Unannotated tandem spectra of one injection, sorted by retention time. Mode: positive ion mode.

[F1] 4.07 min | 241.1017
200.198:21 223.201:12 234.947:33 241.101:100

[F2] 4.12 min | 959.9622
284.030:11 337.097:17 490.862:10 566.954:8 609.303:22 657.954:11 677.944:14 677.973:13 698.903:11 729.460:19 779.858:13 781.299:10 879.261:10 925.177:12 957.982:100 958.039:12 958.099:16 959.971:87

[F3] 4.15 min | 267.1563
107.085:100 183.097:56 197.014:78 223.204:79 231.107:78 248.026:43

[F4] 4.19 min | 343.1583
105.033:12 137.060:30 149.134:25 163.075:100 199.077:17 243.200:13 251.067:26 295.138:12 301.201:9 321.148:18 322.039:8

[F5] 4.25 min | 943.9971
288.854:3 297.881:5 351.058:5 359.242:3 412.941:4 433.206:5 443.020:4 465.282:6 513.850:3 562.845:3 671.944:3 689.696:8 798.395:4 799.004:3 845.523:3 908.158:3 919.053:5 943.992:100

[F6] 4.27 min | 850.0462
116.920:4 291.146:4 295.109:4 299.930:4 386.980:4 431.965:4 451.955:7 543.963:6 583.968:6 675.972:12 675.988:15 677.029:5 693.997:6 730.954:4 789.000:4 808.005:100 809.007:24 850.058:23

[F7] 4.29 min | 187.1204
130.159:8 164.003:7 164.125:7 181.951:10 187.117:100

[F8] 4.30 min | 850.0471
245.940:4 266.930:4 298.079:3 318.921:3 348.971:3 355.009:4 359.942:4 469.108:3 543.962:4 563.978:4 595.005:4 632.314:4 655.997:4 675.983:9 676.978:8 807.993:100 809.007:17 850.041:35

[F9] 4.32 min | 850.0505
175.990:10 236.961:4 247.932:9 248.915:5 297.933:11 299.931:13 319.936:9 360.975:4 411.939:6 442.000:6 523.972:5 563.978:7 676.003:17 677.011:6 808.008:100 809.010:20 810.003:4 850.055:56

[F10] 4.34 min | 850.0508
235.969:5 246.922:4 247.005:6 248.922:5 258.965:4 319.940:4 320.914:4 347.929:4 359.943:5 431.942:6 451.948:8 523.944:5 563.964:6 655.974:10 675.995:18 808.003:100 808.998:16 850.045:48

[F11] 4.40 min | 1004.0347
80.951:16 246.996:11 252.796:5 282.972:12 325.204:7 453.946:8 456.734:9 505.219:7 568.989:12 600.764:8 845.620:7 857.636:8 944.005:100 944.995:31 945.993:11 971.144:8 982.079:6

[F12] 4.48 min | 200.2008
102.095:14 113.093:8 176.970:7 180.103:7 200.203:100

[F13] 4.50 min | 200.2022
153.824:4 182.911:14 200.202:100

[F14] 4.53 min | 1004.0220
171.112:8 267.164:6 418.866:11 545.927:10 546.963:8 570.934:14 576.192:8 590.787:7 618.990:8 627.113:6 628.164:11 649.027:8 690.218:9 761.924:12 767.049:6 943.994:100 944.997:53 945.998:16

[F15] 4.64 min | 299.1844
195.134:9 237.218:12 239.239:5 243.006:9 247.095:12 257.248:61 258.243:7 265.257:6 275.239:7 281.140:10 299.184:100

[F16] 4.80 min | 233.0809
105.037:23 188.008:15 210.856:22 217.227:4 233.083:100

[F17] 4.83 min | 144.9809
121.964:27 131.954:15 144.985:100

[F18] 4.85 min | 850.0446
245.947:4 266.148:4 286.176:3 288.009:3 299.926:6 338.986:3 339.938:3 359.945:7 461.007:3 503.962:3 563.974:5 612.988:3 656.009:4 675.990:9 788.971:3 808.003:100 809.006:15 850.047:47

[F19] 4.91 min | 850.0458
227.933:4 228.916:3 254.964:6 257.950:4 369.967:4 409.930:4 431.967:4 543.963:4 543.982:5 583.979:9 607.468:4 675.982:26 695.998:4 808.001:100 809.003:24 810.004:6 811.018:3 850.049:41

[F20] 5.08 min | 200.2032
176.976:11 200.200:100

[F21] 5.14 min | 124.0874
123.082:18 124.041:34 124.088:100 124.516:4

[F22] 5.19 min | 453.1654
217.016:15 255.024:12 331.793:6 359.249:4 395.217:10 413.262:21 453.163:100

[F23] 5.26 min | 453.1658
157.090:9 268.269:11 295.187:10 336.221:6 337.099:9 352.204:5 358.119:7 380.252:7 407.232:4 411.057:11 413.263:12 431.147:7 453.170:100

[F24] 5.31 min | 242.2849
135.113:4 181.189:16 223.202:36 225.152:16 242.288:100

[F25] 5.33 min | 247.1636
124.086:100 205.026:12

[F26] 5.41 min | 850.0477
245.940:7 249.900:7 254.967:5 267.944:4 270.916:4 299.923:7 309.169:6 313.095:4 347.996:4 451.952:7 456.930:4 563.983:4 655.977:7 675.972:23 806.049:4 808.003:100 809.016:7 850.049:50

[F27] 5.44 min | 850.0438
175.989:7 211.088:5 238.961:4 299.928:5 319.939:10 342.934:4 372.962:3 437.194:4 471.968:3 501.002:4 523.955:4 543.959:8 563.982:6 655.986:5 676.001:5 807.999:100 809.006:25 850.042:34

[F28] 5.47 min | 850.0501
80.950:3 140.067:3 210.916:2 232.931:4 239.956:3 245.939:13 270.919:3 317.933:3 359.944:3 543.957:5 552.033:3 563.972:14 635.981:3 655.969:5 675.972:5 807.997:100 808.998:15 850.044:40

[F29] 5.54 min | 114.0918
113.086:18 113.107:9 113.965:22 114.050:11 114.071:12 114.091:100

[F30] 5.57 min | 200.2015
116.107:14 190.064:7 200.203:100

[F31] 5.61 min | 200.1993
133.088:49 164.121:100

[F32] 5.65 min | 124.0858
123.966:6 124.036:20 124.050:13 124.085:100

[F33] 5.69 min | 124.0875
123.094:10 124.041:19 124.087:100

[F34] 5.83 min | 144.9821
121.967:79 132.151:3 144.980:100

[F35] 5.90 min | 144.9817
118.068:11 121.968:100 131.965:3 144.985:91

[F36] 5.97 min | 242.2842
241.033:6 241.148:5 241.212:7 242.284:100

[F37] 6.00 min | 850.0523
175.991:8 221.942:5 233.066:5 246.923:7 295.937:5 340.922:7 431.938:5 432.945:10 451.946:5 452.935:10 471.132:5 563.951:8 583.999:6 675.979:27 696.016:13 807.999:100 809.006:18 850.049:62

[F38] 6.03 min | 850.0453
245.937:5 258.954:5 276.971:4 320.911:7 359.946:6 391.941:9 409.936:4 460.994:5 543.970:4 544.954:5 583.979:5 620.047:5 655.962:6 675.977:26 808.000:100 809.009:23 809.985:9 850.041:28

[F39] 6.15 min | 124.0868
123.089:14 123.963:4 124.038:33 124.086:100 124.123:15

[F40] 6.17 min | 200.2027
131.109:14 158.960:32 164.929:21 200.204:100

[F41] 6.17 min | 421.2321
146.986:27 242.280:40 280.906:16 321.145:67 334.890:7 337.115:21 391.260:5 419.186:100

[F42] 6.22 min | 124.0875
97.351:3 124.088:100

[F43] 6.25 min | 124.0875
123.121:10 123.967:8 124.088:100 124.242:5

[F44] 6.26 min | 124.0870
123.093:18 123.963:21 124.033:9 124.088:100

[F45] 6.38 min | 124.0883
123.961:22 124.041:21 124.086:100

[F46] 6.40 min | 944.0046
213.109:4 297.076:3 535.132:5 544.030:3 565.958:3 659.612:5 664.880:3 687.046:4 689.904:4 783.494:2 820.660:3 863.971:2 874.043:4 940.043:2 943.995:100

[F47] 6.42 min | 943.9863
307.148:12 340.778:6 449.701:6 481.192:8 632.960:3 673.837:8 751.000:4 901.032:6 943.995:100

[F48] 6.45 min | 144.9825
103.958:21 121.967:76 123.971:4 131.965:12 144.981:100

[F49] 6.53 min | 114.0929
96.083:23 114.094:100

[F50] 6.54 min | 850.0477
207.115:4 245.937:9 256.951:5 277.144:4 324.922:5 328.778:3 340.931:4 360.948:4 452.961:5 471.958:7 539.547:4 561.967:4 563.967:5 591.281:4 675.969:8 808.005:100 809.002:19 850.049:47

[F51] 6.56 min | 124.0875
123.095:23 124.032:8 124.086:100

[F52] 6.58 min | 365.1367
163.097:5 195.126:6 238.114:7 343.213:5 345.160:7 363.183:5 365.136:100

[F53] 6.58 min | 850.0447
196.859:4 206.006:4 247.930:7 319.939:4 320.909:7 339.950:5 388.982:6 451.956:5 461.083:4 563.971:7 583.976:4 675.966:11 676.023:7 807.920:4 808.001:100 808.934:4 809.004:16 850.044:16

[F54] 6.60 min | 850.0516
149.065:5 184.966:5 246.920:5 267.122:6 319.927:8 362.984:5 431.939:6 451.954:8 479.996:6 523.959:9 563.954:11 564.972:8 655.969:6 675.983:26 695.981:8 807.998:100 808.995:52 850.047:49

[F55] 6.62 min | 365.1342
195.131:9 199.023:8 273.149:6 303.961:6 305.249:13 325.198:4 363.314:5 365.135:100

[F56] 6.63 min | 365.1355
177.113:9 201.158:4 301.143:9 305.252:11 341.176:8 345.278:6 363.077:8 365.137:100

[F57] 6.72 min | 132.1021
132.051:27 132.102:100

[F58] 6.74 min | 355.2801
115.058:5 237.070:15 254.135:16 257.231:9 295.277:11 313.300:21 314.219:12 331.298:30 332.319:19 335.016:17 349.297:24 353.296:16 355.285:100

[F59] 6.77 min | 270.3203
158.132:92 229.213:79 230.215:65 233.232:56 243.956:100

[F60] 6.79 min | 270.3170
99.083:16 110.109:22 191.174:19 219.205:15 225.036:12 226.221:17 229.215:6 233.217:15 235.207:9 251.241:17 252.171:26 270.319:100

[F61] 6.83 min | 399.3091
143.010:14 196.875:5 235.174:10 281.120:13 379.325:17 381.306:5 388.405:8 397.091:8 397.302:12 399.311:100

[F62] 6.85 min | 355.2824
101.058:17 209.084:10 228.195:10 285.011:10 313.293:22 314.200:12 314.291:12 331.289:13 332.303:15 353.273:17 355.278:100

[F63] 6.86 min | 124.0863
114.965:6 124.087:100

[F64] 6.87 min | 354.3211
95.017:34 97.046:52 99.065:47 175.109:32 211.065:57 227.088:34 249.143:33 294.053:25 296.284:43 331.316:34 332.303:98 354.326:100

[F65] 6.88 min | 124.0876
123.113:7 123.966:23 124.040:9 124.087:100

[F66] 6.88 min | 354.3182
95.019:52 177.118:59 185.108:41 222.061:39 265.974:53 312.101:49 312.982:43 315.161:51 331.290:32 332.312:69 352.302:15 354.314:100

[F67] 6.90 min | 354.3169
131.089:41 219.269:12 230.138:26 264.065:38 313.284:32 320.251:42 329.287:17 331.301:100 331.886:10 332.069:10 332.307:49 349.311:33 350.229:21 354.316:76

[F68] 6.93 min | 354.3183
99.059:12 114.015:10 143.078:18 144.866:13 189.168:15 217.017:13 230.149:20 235.126:14 235.246:16 274.000:7 274.726:4 314.301:11 315.209:16 331.305:46 354.318:100

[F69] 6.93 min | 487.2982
183.084:10 197.082:9 239.006:8 239.983:5 263.042:54 264.048:12 319.103:32 320.111:6 338.118:11 375.173:100 376.156:13 431.236:33 432.234:20 433.237:8 487.292:85

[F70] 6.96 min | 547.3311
226.084:6 263.047:42 264.055:9 266.109:6 281.048:6 317.102:8 319.108:30 320.110:6 338.193:9 375.173:86 376.169:23 411.948:6 431.237:23 432.224:7 487.298:100 488.299:34 509.282:25 545.361:13

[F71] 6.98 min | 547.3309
164.921:3 263.047:21 264.051:20 319.110:48 320.118:7 375.175:82 376.175:22 393.180:5 431.236:35 432.238:13 472.245:5 486.977:5 487.299:100 488.305:41 489.302:10 504.329:4 505.313:6 509.272:34

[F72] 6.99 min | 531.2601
132.965:6 375.150:5 376.188:15 377.052:7 398.943:4 407.992:4 431.081:5 431.227:11 488.297:9 531.261:100

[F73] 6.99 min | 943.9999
283.128:11 298.912:7 457.204:8 531.250:6 532.268:4 631.249:6 692.952:7 757.391:4 792.132:4 799.527:9 878.987:5 943.990:100

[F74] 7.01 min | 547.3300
209.089:12 263.045:47 309.229:6 319.112:68 375.173:81 376.174:29 393.190:7 431.248:51 432.244:10 433.252:4 457.307:6 487.067:5 487.293:100 488.293:17 488.328:13 509.277:49 510.280:17 545.368:8

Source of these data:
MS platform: maXis
Run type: blank
Data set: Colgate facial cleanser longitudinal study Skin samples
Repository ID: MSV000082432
